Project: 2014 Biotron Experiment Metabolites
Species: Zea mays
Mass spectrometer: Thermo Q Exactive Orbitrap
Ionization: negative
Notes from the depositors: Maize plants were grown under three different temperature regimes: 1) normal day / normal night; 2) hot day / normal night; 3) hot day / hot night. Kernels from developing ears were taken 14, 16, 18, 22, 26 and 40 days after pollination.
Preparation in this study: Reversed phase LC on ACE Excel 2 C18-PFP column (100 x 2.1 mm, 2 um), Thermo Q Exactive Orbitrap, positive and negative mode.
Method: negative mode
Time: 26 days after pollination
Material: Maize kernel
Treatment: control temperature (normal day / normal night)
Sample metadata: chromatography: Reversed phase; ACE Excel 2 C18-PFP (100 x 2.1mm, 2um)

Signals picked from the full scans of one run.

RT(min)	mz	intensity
17.13	148.0268	1.8e5
17.13	196.0503	1.8e5
17.13	220.0627	1.8e5
17.13	181.0267	1.8e5
17.13	139.0178	1.8e5
17.13	129.9504	1.8e5
17.13	188.0578	1.7e5
17.13	170.0232	1.7e5
17.13	155.0127	1.7e5
17.13	154.9317	1.6e5
17.13	200.0578	1.6e5
17.13	120.9424	1.6e5
17.13	158.0234	1.6e5
17.13	132.0078	1.6e5
17.13	148.0392	1.6e5
17.13	184.0508	1.5e5
17.13	162.9480	1.5e5
17.13	101.0142	1.5e5
17.13	143.9533	1.4e5
17.13	122.9652	1.4e5
17.13	156.0078	1.4e5
17.13	175.0259	1.4e5
17.13	211.0735	1.4e5
17.13	148.0630	1.3e5
17.13	207.0553	1.3e5
17.13	112.0192	1.2e5
17.13	163.0380	1.1e5
17.13	160.0151	1.1e5
17.13	223.0734	1.0e5
17.13	138.9475	1.0e5
17.13	115.9441	1.0e5
17.13	138.9600	9.9e4
17.13	142.9316	9.6e4
17.13	123.9604	9.0e4
17.13	173.0226	8.8e4
17.13	181.9424	8.5e4
17.13	129.0096	8.5e4
17.13	122.0245	8.4e4
17.14	91.0063	5.7e4
17.14	102.0221	4.2e5
17.14	121.9995	7.4e4
17.15	105.0092	2.0e5
17.15	76.0060	6.9e4
17.17	115.0511	1.2e5
17.17	132.9234	8.2e4
17.18	74.0029	1.2e5
17.18	88.0187	7.9e4
17.19	115.9207	4.9e4
17.19	129.0670	4.8e4
17.40	112.0164	3.6e4
